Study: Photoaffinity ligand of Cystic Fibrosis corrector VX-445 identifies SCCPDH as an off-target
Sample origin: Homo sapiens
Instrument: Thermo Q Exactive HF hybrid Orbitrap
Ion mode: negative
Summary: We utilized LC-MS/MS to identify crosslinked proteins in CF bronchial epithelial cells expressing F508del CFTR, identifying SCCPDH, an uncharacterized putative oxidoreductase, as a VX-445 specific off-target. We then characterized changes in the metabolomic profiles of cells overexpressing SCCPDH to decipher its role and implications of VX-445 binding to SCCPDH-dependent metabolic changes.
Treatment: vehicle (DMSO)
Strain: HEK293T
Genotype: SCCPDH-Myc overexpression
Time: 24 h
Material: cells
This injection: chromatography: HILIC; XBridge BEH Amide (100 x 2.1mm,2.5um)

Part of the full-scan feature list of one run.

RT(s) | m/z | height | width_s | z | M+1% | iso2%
289 | 436.195 | 3.5e4 | 6 | - | - | -
289 | 381.019 | 2.9e4 | 22 | - | - | -
289 | 337.029 | 2.8e4 | 17 | - | - | -
289 | 181.991 | 2.8e4 | 7 | - | - | -
289 | 451.002 | 2.4e4 | 15 | - | - | -
290 | 259.001 | 5.4e4 | 18 | - | - | -
290 | 145.013 | 1.4e5 | 3 | 1 | 9 | -
290 | 144.991 | 4.9e4 | 18 | - | - | -
290 | 351.005 | 2.8e4 | 8 | - | - | -
290 | 286.996 | 2.6e4 | 38 | - | - | -
290 | 154.088 | 1.3e5 | 8 | - | - | -
290 | 413.210 | 6.0e4 | 6 | - | - | -
290 | 94.995 | 5.3e4 | 20 | - | - | -
290 | 235.003 | 4.2e4 | 10 | - | - | -
290 | 393.035 | 3.9e4 | 8 | - | - | -
290 | 202.997 | 3.6e4 | 10 | - | - | -
290 | 368.999 | 3.5e4 | 23 | - | - | -
290 | 431.016 | 2.9e4 | 21 | - | - | -
290 | 185.006 | 2.9e4 | 10 | - | - | -
290 | 463.022 | 2.9e4 | 18 | - | - | -
290 | 401.212 | 2.6e4 | 7 | - | - | -
290 | 142.992 | 2.5e4 | 19 | - | - | -
290 | 233.004 | 2.4e4 | 17 | - | - | -
290 | 275.092 | 2.4e4 | 8 | - | - | -
290 | 269.005 | 2.3e4 | 13 | - | - | -
290 | 497.024 | 2.3e4 | 23 | - | - | -
290 | 323.013 | 4.7e4 | 22 | - | - | -
290 | 146.045 | 4.6e4 | 7 | - | - | -
290 | 130.992 | 4.2e4 | 18 | - | - | -
290 | 317.007 | 4.0e4 | 12 | - | - | -
290 | 405.016 | 3.5e4 | 22 | - | - | -
290 | 477.205 | 2.5e4 | 5 | - | - | -
290 | 410.191 | 2.3e4 | 7 | - | - | -
290 | 223.019 | 2.2e4 | 13 | - | - | -
291 | 205.095 | 2.4e4 | 8 | - | - | -
291 | 300.991 | 2.3e4 | 38 | - | - | -
291 | 232.059 | 5.4e4 | 11 | - | - | -
291 | 469.200 | 2.5e4 | 8 | - | - | -
291 | 241.010 | 5.3e4 | 16 | - | - | -
291 | 147.044 | 5.1e4 | 8 | - | - | -
291 | 226.994 | 4.0e4 | 39 | - | - | -
291 | 349.013 | 3.9e4 | 14 | - | - | -
291 | 186.998 | 3.1e4 | 12 | - | - | -
291 | 128.996 | 2.9e4 | 10 | - | - | -
291 | 162.982 | 2.8e4 | 14 | - | - | -
291 | 109.040 | 2.7e4 | 50 | - | - | -
291 | 483.008 | 2.7e4 | 17 | - | - | -
291 | 379.230 | 2.6e4 | 6 | - | - | -
291 | 486.179 | 2.5e4 | 6 | - | - | -
291 | 515.015 | 2.4e4 | 20 | - | - | -
291 | 358.995 | 2.4e4 | 48 | - | - | -
291 | 285.000 | 4.4e4 | 13 | - | - | -
291 | 209.004 | 4.2e4 | 16 | - | - | -
291 | 176.997 | 3.7e4 | 19 | - | - | -
291 | 387.026 | 3.1e4 | 22 | - | - | -
291 | 437.023 | 2.9e4 | 24 | - | - | -
291 | 258.109 | 2.5e4 | 4 | - | - | -
292 | 232.931 | 3.7e4 | 14 | - | - | -
292 | 103.040 | 2.3e4 | 9 | - | - | -
292 | 359.055 | 1.9e5 | 8 | 1 | 13 | -
292 | 415.021 | 3.1e4 | 13 | - | - | -
292 | 352.185 | 2.7e4 | 7 | - | - | -
292 | 101.024 | 6.3e4 | 9 | - | - | -
292 | 268.110 | 2.8e4 | 7 | - | - | -
292 | 131.009 | 2.5e4 | 7 | - | - | -
292 | 202.993 | 2.4e4 | 24 | - | - | -
292 | 413.025 | 2.3e4 | 12 | - | - | -
292 | 307.002 | 2.3e4 | 45 | - | - | -
293 | 145.013 | 1.9e5 | 6 | - | - | -
293 | 187.941 | 9.4e4 | 12 | - | - | -
293 | 383.015 | 3.6e4 | 13 | - | - | -
293 | 146.987 | 3.5e4 | 36 | - | - | -
293 | 423.007 | 3.3e4 | 28 | - | - | -
293 | 249.019 | 2.9e4 | 8 | - | - | -
293 | 123.901 | 2.7e4 | 25 | - | - | -
293 | 469.029 | 2.5e4 | 19 | - | - | -
293 | 119.034 | 2.4e4 | 10 | - | - | -
293 | 179.055 | 2.4e4 | 7 | - | - | -
293 | 92.996 | 1.1e5 | 22 | - | - | -
293 | 174.125 | 4.2e4 | 7 | - | - | -
293 | 273.017 | 4.1e4 | 16 | - | - | -
293 | 152.996 | 3.8e4 | 24 | - | - | -
293 | 241.112 | 3.3e4 | 8 | - | - | -
293 | 333.018 | 2.7e4 | 17 | - | - | -
293 | 303.007 | 2.1e4 | 21 | - | - | -
293 | 399.010 | 2.8e4 | 11 | - | - | -
293 | 215.032 | 4.4e4 | 7 | - | - | -
293 | 305.023 | 3.4e4 | 14 | - | - | -
293 | 353.004 | 2.1e4 | 25 | - | - | -
294 | 172.957 | 2.8e4 | 9 | - | - | -
294 | 369.035 | 2.3e4 | 12 | - | - | -
294 | 308.097 | 4.7e4 | 6 | - | - | -
294 | 146.965 | 4.4e4 | 12 | - | - | -
294 | 318.052 | 2.5e4 | 11 | - | - | -
294 | 257.099 | 2.4e4 | 6 | - | - | -
294 | 257.005 | 2.3e4 | 24 | - | - | -
295 | 269.054 | 4.5e4 | 4 | - | - | -
295 | 373.010 | 4.1e4 | 44 | - | - | -
295 | 445.176 | 2.7e4 | 6 | - | - | -
295 | 519.026 | 2.1e4 | 20 | - | - | -
295 | 162.838 | 5.1e4 | 4 | - | - | -
295 | 296.073 | 2.6e4 | 4 | - | - | -
295 | 154.061 | 7.0e4 | 4 | - | - | -
295 | 160.841 | 5.4e4 | 4 | - | - | -
296 | 242.078 | 2.1e4 | 7 | - | - | -
297 | 219.070 | 4.2e4 | 5 | 1 | 17 | -
298 | 174.035 | 5.3e4 | 2 | - | - | -
298 | 276.017 | 2.3e4 | 7 | - | - | -
299 | 174.035 | 7.2e4 | 2 | - | - | -
299 | 131.090 | 2.4e4 | 7 | - | - | -
299 | 495.029 | 2.3e4 | 8 | - | - | -
299 | 264.010 | 8.3e4 | 9 | - | - | -
299 | 481.013 | 2.2e4 | 7 | - | - | -
299 | 106.040 | 9.8e4 | 1 | - | - | -
299 | 132.029 | 2.8e4 | 5 | - | - | -
299 | 114.019 | 1.4e5 | 6 | - | - | -
299 | 268.963 | 8.1e4 | 6 | - | - | -
299 | 242.028 | 7.5e4 | 7 | - | - | -
299 | 156.029 | 7.0e4 | 6 | - | - | -
299 | 115.003 | 6.0e4 | 6 | - | - | -
299 | 131.053 | 3.8e4 | 5 | - | - | -
299 | 334.997 | 3.2e4 | 19 | - | - | -
300 | 302.991 | 2.6e4 | 8 | - | - | -
300 | 384.994 | 2.2e4 | 8 | - | - | -
300 | 349.089 | 5.1e4 | 4 | - | - | -
300 | 252.994 | 4.3e4 | 7 | - | - | -
300 | 220.987 | 4.5e4 | 7 | - | - | -
300 | 367.003 | 3.3e4 | 21 | - | - | -
301 | 112.039 | 8.5e4 | 6 | - | - | -
301 | 188.981 | 3.8e4 | 7 | - | - | -
301 | 403.008 | 2.2e4 | 4 | - | - | -
301 | 393.053 | 6.4e4 | 7 | - | - | -
301 | 415.034 | 2.6e4 | 12 | - | - | -
301 | 568.101 | 7.5e4 | 4 | 1 | 21 | -
302 | 590.083 | 3.0e4 | 4 | - | - | -
302 | 424.990 | 2.5e4 | 4 | - | - | -
302 | 273.966 | 4.9e4 | 7 | - | - | -
302 | 174.036 | 4.6e4 | 2 | - | - | -
302 | 139.050 | 2.3e4 | 6 | - | - | -
303 | 259.018 | 2.7e4 | 9 | - | - | -
304 | 172.121 | 1.1e5 | 6 | - | - | -
304 | 331.998 | 2.6e4 | 5 | - | - | -
305 | 243.062 | 4.5e4 | 5 | - | - | -
306 | 325.065 | 3.4e4 | 4 | - | - | -
306 | 160.841 | 1.1e5 | 7 | - | - | -
306 | 162.838 | 1.1e5 | 7 | - | - | -
306 | 164.835 | 3.4e4 | 7 | - | - | -
307 | 197.066 | 7.5e4 | 15 | - | - | -
307 | 280.104 | 5.6e4 | 5 | 1 | 14 | -
307 | 347.047 | 4.1e4 | 6 | - | - | -
307 | 255.905 | 3.4e4 | 5 | - | - | -
307 | 227.960 | 2.8e4 | 5 | - | - | -
307 | 189.034 | 2.3e4 | 13 | - | - | -
307 | 430.084 | 3.6e4 | 3 | - | - | -
308 | 257.078 | 5.1e4 | 3 | 1 | 12 | -
308 | 279.060 | 2.2e5 | 4 | 1 | 12 | -
308 | 185.993 | 5.8e4 | 6 | - | - | -
308 | 247.994 | 3.2e4 | 6 | - | - | -
308 | 253.908 | 4.8e4 | 5 | - | - | -
308 | 187.860 | 2.2e4 | 7 | - | - | -
309 | 213.012 | 8.7e4 | 6 | - | - | -
309 | 308.099 | 5.8e4 | 7 | - | - | -
309 | 196.022 | 1.8e5 | 7 | - | - | -
311 | 174.955 | 2.5e4 | 18 | - | - | -
313 | 157.011 | 2.5e4 | 6 | - | - | -
314 | 248.960 | 2.2e4 | 6 | - | - | -
314 | 187.037 | 6.8e4 | 12 | - | - | -
314 | 276.017 | 5.6e4 | 6 | - | - | -
314 | 146.965 | 4.2e4 | 7 | - | - | -
314 | 215.032 | 1.5e5 | 6 | 1 | 7 | 31
314 | 151.060 | 1.0e5 | 8 | - | - | -
314 | 102.956 | 3.0e4 | 6 | - | - | -
314 | 242.052 | 2.8e4 | 5 | - | - | -
314 | 180.972 | 2.3e4 | 7 | - | - | -
314 | 361.107 | 2.1e4 | 4 | - | - | -
315 | 198.074 | 6.8e4 | 5 | - | - | -
315 | 282.084 | 7.7e4 | 5 | 1 | 12 | -
315 | 293.049 | 2.1e4 | 6 | - | - | -
316 | 282.021 | 2.3e4 | 3 | - | - | -
316 | 231.023 | 8.9e4 | 2 | - | - | -
316 | 107.024 | 3.2e4 | 18 | - | - | -
316 | 74.025 | 4.3e4 | 3 | - | - | -
316 | 204.004 | 2.8e4 | 3 | - | - | -
316 | 326.109 | 1.0e5 | 2 | 1 | 12 | -
317 | 214.033 | 1.3e5 | 3 | 1 | 9 | -
317 | 116.034 | 8.2e4 | 3 | - | - | -
317 | 315.081 | 7.5e4 | 2 | 1 | 15 | -
317 | 98.025 | 5.7e4 | 4 | - | - | -
317 | 367.136 | 2.5e4 | 2 | - | - | -
317 | 269.088 | 2.6e4 | 2 | - | - | -
317 | 331.055 | 4.8e4 | 2 | - | - | -
317 | 179.055 | 8.0e4 | 7 | - | - | -
317 | 381.956 | 2.2e4 | 2 | - | - | -
318 | 214.048 | 2.7e4 | 3 | 1 | 25 | -
318 | 465.917 | 2.6e4 | 2 | - | - | -
318 | 225.061 | 2.6e4 | 4 | - | - | -
318 | 208.072 | 2.4e4 | 6 | - | - | -
318 | 230.007 | 1.2e5 | 3 | 1 | 8 | 7
318 | 397.930 | 3.8e4 | 3 | - | - | -
319 | 481.891 | 4.6e4 | 2 | - | - | -
